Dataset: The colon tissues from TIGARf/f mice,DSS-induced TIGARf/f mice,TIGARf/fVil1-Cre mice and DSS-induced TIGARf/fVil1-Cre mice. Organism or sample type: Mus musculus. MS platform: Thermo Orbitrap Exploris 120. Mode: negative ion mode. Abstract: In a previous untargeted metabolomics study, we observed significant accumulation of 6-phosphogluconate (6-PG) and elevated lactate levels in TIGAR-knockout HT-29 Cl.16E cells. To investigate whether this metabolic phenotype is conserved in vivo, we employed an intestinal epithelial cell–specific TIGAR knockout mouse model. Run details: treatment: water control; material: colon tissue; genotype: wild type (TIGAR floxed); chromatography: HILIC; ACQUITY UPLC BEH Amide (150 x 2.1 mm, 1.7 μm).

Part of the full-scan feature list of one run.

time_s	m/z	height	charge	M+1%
773	297.2435	1.3e5	-	-
774	112.9856	6.6e5	-	-
774	341.1949	1.4e5	-	-
774	337.2057	2.4e5	-	-
775	340.2022	5.5e5	-	-
776	290.1398	1.6e5	-	-
778	157.1234	4.9e5	-	-
778	249.1496	9.2e5	-	-
778	256.2363	7.5e5	-	-
779	197.1547	2.8e5	-	-
779	269.1396	2.2e5	-	-
779	236.1054	2.0e5	-	-
779	327.1800	1.4e5	-	-
779	478.3648	4.0e5	1	30
779	255.1238	2.3e5	-	-
779	93.0094	2.1e5	-	-
779	427.2849	1.6e5	-	-
779	417.2282	1.2e5	-	-
779	298.1296	4.5e5	-	-
779	438.9230	1.5e5	1	28
779	320.2208	1.5e5	-	-
780	269.2486	1.7e5	-	-
781	76.9700	3.9e5	-	-
781	337.3113	2.3e5	-	-
781	224.0565	1.7e5	-	-
781	499.3578	1.2e5	-	-
782	171.1027	2.2e5	-	-
782	294.1795	1.8e5	-	-
782	241.1445	1.7e5	-	-
782	381.2308	2.0e5	-	-
782	435.3589	4.2e5	-	-
782	115.0765	2.0e5	-	-
783	297.1531	3.9e5	-	-
783	309.1741	2.9e5	-	-
783	353.1995	2.2e5	-	-
784	253.1445	6.4e5	-	-
784	241.2173	1.9e5	-	-
785	326.1877	6.1e5	-	-
786	183.1390	1.2e5	-	-
787	399.2174	1.9e5	1	26
787	74.0328	1.2e5	-	-
787	225.1108	4.7e5	1	14
788	85.0043	1.0e6	-	-
788	76.9700	3.3e5	-	-
788	248.0800	1.3e5	-	-
788	312.1720	3.1e5	-	-
788	250.1531	1.7e5	-	-
789	101.0608	3.3e5	-	-
789	242.1762	2.3e5	-	-
789	442.2908	1.3e5	-	-
789	85.0043	8.0e5	-	-
789	94.9806	1.0e6	-	-
791	360.9454	2.8e5	-	-
791	76.9700	3.3e5	-	-
791	155.0326	1.9e5	-	-
792	450.3334	2.4e5	-	-
792	422.3021	1.2e5	-	-
792	239.1279	1.7e5	-	-
793	186.1136	2.8e5	-	-
793	115.0401	1.8e5	-	-
793	300.9793	1.3e5	-	-
793	442.9487	1.6e5	-	-
793	85.0043	9.9e5	-	-
793	254.9610	2.3e5	-	-
793	315.9273	1.4e5	-	-
793	436.8691	1.3e5	-	-
793	352.8831	1.2e5	-	-
794	314.9278	8.6e5	-	-
794	336.9098	8.2e5	1	17
794	117.9287	5.8e5	-	-
794	124.0016	4.1e5	-	-
794	276.9430	3.5e5	-	-
794	358.8911	2.7e5	1	16
794	414.8864	2.0e5	-	-
794	456.8427	1.8e5	-	-
794	396.9304	1.7e5	-	-
794	496.8357	1.6e5	-	-
794	396.8761	3.0e5	1	25
794	440.8949	1.6e5	1	24
794	194.9059	1.2e5	-	-
794	358.9455	5.4e5	-	-
794	418.9126	2.9e5	-	-
795	440.9488	2.5e5	-	-
795	117.9287	5.9e5	-	-
795	434.8868	1.3e5	-	-
796	382.9820	1.3e5	-	-
796	117.9287	5.6e5	-	-
797	114.9341	2.8e5	-	-
798	374.9184	1.5e5	-	-
800	117.9287	5.8e5	-	-
801	119.0170	5.9e5	-	-
802	119.0170	5.9e5	-	-
802	117.9287	5.5e5	-	-
803	85.0043	9.2e5	-	-
803	119.0170	6.0e5	-	-
803	244.8972	4.7e5	-	-
803	198.9043	3.4e5	-	-
803	456.9226	1.2e5	-	-
804	117.9287	5.6e5	-	-
808	117.9287	5.5e5	-	-
809	119.0170	5.5e5	-	-
809	117.9287	5.4e5	-	-
812	119.0170	5.1e5	-	-
814	117.9287	5.7e5	-	-
814	119.0170	5.5e5	-	-
815	119.0170	5.3e5	-	-
815	119.9470	3.0e5	-	-
817	117.9287	5.6e5	-	-
819	117.9287	5.5e5	-	-
821	119.9470	3.3e5	-	-
823	119.9470	3.5e5	-	-
823	85.0043	9.4e5	-	-
823	119.0170	5.5e5	-	-
825	117.9287	5.9e5	-	-
827	119.0170	5.1e5	-	-
829	119.0170	5.1e5	-	-
830	73.0295	3.5e5	-	-
831	117.9287	5.8e5	-	-
831	119.0170	5.1e5	-	-
832	117.9287	5.4e5	-	-
832	119.0170	4.9e5	-	-
833	119.9470	3.8e5	-	-
838	117.9287	5.6e5	-	-
838	119.9470	3.6e5	-	-
838	119.0170	4.8e5	-	-
839	117.9287	5.8e5	-	-
842	119.9470	3.9e5	-	-
845	117.9287	5.6e5	-	-
848	119.9470	3.9e5	-	-
848	117.9287	5.9e5	-	-
849	117.9287	6.2e5	-	-
851	114.9341	2.8e5	-	-
851	117.9287	6.0e5	-	-
852	117.9287	6.2e5	-	-
852	119.9470	4.0e5	-	-
855	119.9470	3.8e5	-	-
855	117.9287	6.0e5	-	-
856	119.9470	3.9e5	-	-
858	119.9470	3.9e5	-	-
859	117.9287	6.2e5	-	-
861	119.0170	4.7e5	-	-
863	117.9287	6.0e5	-	-
864	184.9276	1.2e5	-	-
865	117.9287	6.3e5	-	-
865	119.9470	4.1e5	-	-
866	119.0170	4.7e5	-	-
871	119.9470	4.0e5	-	-
872	116.9725	3.1e5	-	-
874	117.9287	5.9e5	-	-
876	117.9287	6.0e5	-	-
878	119.0170	4.4e5	-	-
878	117.9287	6.2e5	-	-
881	119.0170	4.6e5	-	-
881	114.9341	3.0e5	-	-
882	117.9287	6.0e5	-	-
883	119.9470	4.0e5	-	-
885	117.9287	6.3e5	-	-
885	119.9470	4.1e5	-	-
887	117.9287	6.1e5	-	-
891	119.9470	3.9e5	-	-
892	117.9287	6.1e5	-	-
893	119.0170	4.9e5	-	-
893	119.9470	3.7e5	-	-
894	119.0170	4.3e5	-	-
895	120.0316	3.6e5	-	-
895	117.9287	6.1e5	-	-
